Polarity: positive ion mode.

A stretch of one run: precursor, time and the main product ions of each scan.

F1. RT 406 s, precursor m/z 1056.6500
m/z,RA
86.101,170
180.110,693
181.112,180
199.181,192
201.129,263
227.180,192
244.107,259
245.195,161
247.116,216
261.134,1000
328.197,265
330.165,160
338.245,865
356.254,729
357.319,283
360.204,252
362.147,632
411.238,215
429.233,202
441.287,178
451.330,560
469.341,361
475.233,858
496.324,187
524.321,384
560.341,168
588.316,168
616.383,179
655.419,203
701.422,196
719.420,551
720.417,257
778.519,211
879.566,160
945.560,173
992.648,164

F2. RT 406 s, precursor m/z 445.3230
m/z,RA
79.059,292
81.075,248
91.059,469
93.074,710
95.089,426
105.075,936
107.089,409
109.108,185
117.074,248
119.091,461
129.075,312
131.090,643
133.107,434
141.076,188
142.082,228
143.092,708
145.107,1000
147.122,322
155.091,312
157.106,357
159.124,214
169.109,311
171.120,299
173.141,218
181.107,389
182.112,317
183.123,507
185.140,348
193.105,223
195.121,370
197.139,630
209.139,345
211.152,417
221.138,328
235.156,196
247.153,210

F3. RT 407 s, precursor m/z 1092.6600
m/z,RA
814.512,64
1028.653,1000
1029.655,491
1030.651,83
1092.655,147

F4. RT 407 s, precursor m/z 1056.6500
m/z,RA
86.100,128
180.108,624
197.133,155
199.187,132
201.128,159
219.125,117
229.128,185
244.108,120
245.195,141
247.121,151
261.135,556
263.076,162
279.148,147
328.195,155
338.242,1000
339.242,172
356.254,394
360.207,240
362.150,461
411.238,268
429.227,116
433.316,156
451.327,479
452.330,145
457.224,149
469.337,517
475.237,657
524.320,200
582.425,149
588.314,133
616.378,143
655.417,226
719.420,496
720.431,225
992.659,188
1056.649,150

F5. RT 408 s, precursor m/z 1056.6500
m/z,RA
86.101,258
180.110,668
197.134,255
201.131,233
209.193,153
215.144,150
227.184,252
244.106,160
247.121,190
261.136,495
262.129,144
263.078,267
298.147,175
312.165,164
328.199,226
338.242,1000
339.249,181
356.253,507
360.218,162
362.150,527
376.165,180
394.177,184
405.321,146
411.239,218
441.288,148
451.330,425
452.327,135
469.342,395
475.235,657
524.327,304
588.317,178
606.330,180
616.381,161
655.423,218
719.424,479
992.651,195

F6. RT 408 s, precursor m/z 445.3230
m/z,RA
77.041,211
79.059,215
81.073,187
91.058,831
93.074,735
95.090,337
105.074,1000
107.089,573
117.074,364
119.091,573
129.075,401
131.090,789
133.105,486
142.081,279
143.091,611
145.107,952
155.091,369
157.109,244
159.123,508
167.088,218
169.105,438
171.122,670
181.109,182
182.116,314
183.123,593
185.141,390
195.123,372
197.143,320
207.125,232
208.125,178
209.139,254
211.155,265
223.155,267
225.168,207
249.175,190
261.172,189

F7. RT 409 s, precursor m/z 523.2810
m/z,RA
84.047,28
86.102,17
91.060,21
98.032,14
104.115,32
111.049,15
124.117,42
132.109,14
149.108,24
153.093,15
154.085,13
159.996,37
161.084,17
167.085,16
176.150,14
184.075,43
197.913,15
201.134,27
227.190,26
247.111,21
252.150,17
265.098,22
270.251,27
273.108,19
273.160,21
277.139,19
296.235,17
320.119,19
348.154,22
359.193,203
360.199,41
375.196,14
413.283,13
425.783,19
460.943,14
523.283,1000

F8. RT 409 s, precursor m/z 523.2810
m/z,RA
67.059,7
79.059,14
81.991,15
86.099,30
104.111,35
133.108,25
143.037,16
149.097,39
150.099,15
154.103,9
169.111,8
181.112,12
184.081,26
199.187,14
210.059,8
211.096,29
217.147,7
239.187,8
263.066,14
267.209,8
269.920,16
273.120,17
279.235,8
283.170,7
334.082,8
340.212,9
359.189,171
360.206,19
360.223,8
361.200,18
367.810,14
391.108,14
438.030,13
447.238,7
464.306,9
523.280,1000

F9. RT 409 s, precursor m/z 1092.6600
m/z,RA
814.517,60
1028.652,1000
1029.655,496
1030.656,105
1045.650,85
1092.657,162

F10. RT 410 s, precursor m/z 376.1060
m/z,RA
84.005,77
91.063,77
114.973,63
122.012,68
141.073,58
165.971,65
165.994,49
166.990,163
167.997,1000
169.980,53
169.998,62
213.893,85
216.996,73
219.008,216
220.995,40
221.143,44
234.142,77
250.991,432
251.990,74
267.108,41
292.105,50
292.976,88
293.018,60
300.993,57
304.006,91
305.004,67
376.110,618

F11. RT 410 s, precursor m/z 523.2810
m/z,RA
67.058,10
86.099,49
98.992,9
104.114,18
122.068,9
125.099,8
129.096,9
133.109,14
134.062,8
143.095,10
150.101,10
171.092,13
184.082,49
193.105,9
198.106,9
207.044,8
217.140,13
230.043,18
292.117,9
292.967,8
318.122,10
357.890,11
359.191,152
360.199,41
375.199,20
382.154,8
392.259,8
407.136,9
408.241,8
427.171,11
441.289,22
475.346,11
485.322,10
501.440,8
508.044,8
523.281,1000

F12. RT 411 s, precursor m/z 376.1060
m/z,RA
69.036,84
83.992,81
122.011,177
124.024,243
136.027,79
149.031,140
160.014,115
166.993,211
168.000,899
168.997,167
185.016,265
194.095,162
195.029,86
196.023,86
204.998,128
207.005,514
208.153,86
209.125,88
216.105,165
218.004,147
219.007,170
220.008,221
220.992,113
221.005,121
248.125,91
250.986,1000
251.995,206
252.966,288
252.979,113
258.026,115
273.724,88
291.000,639
292.004,150
292.995,115
342.129,93
376.105,546
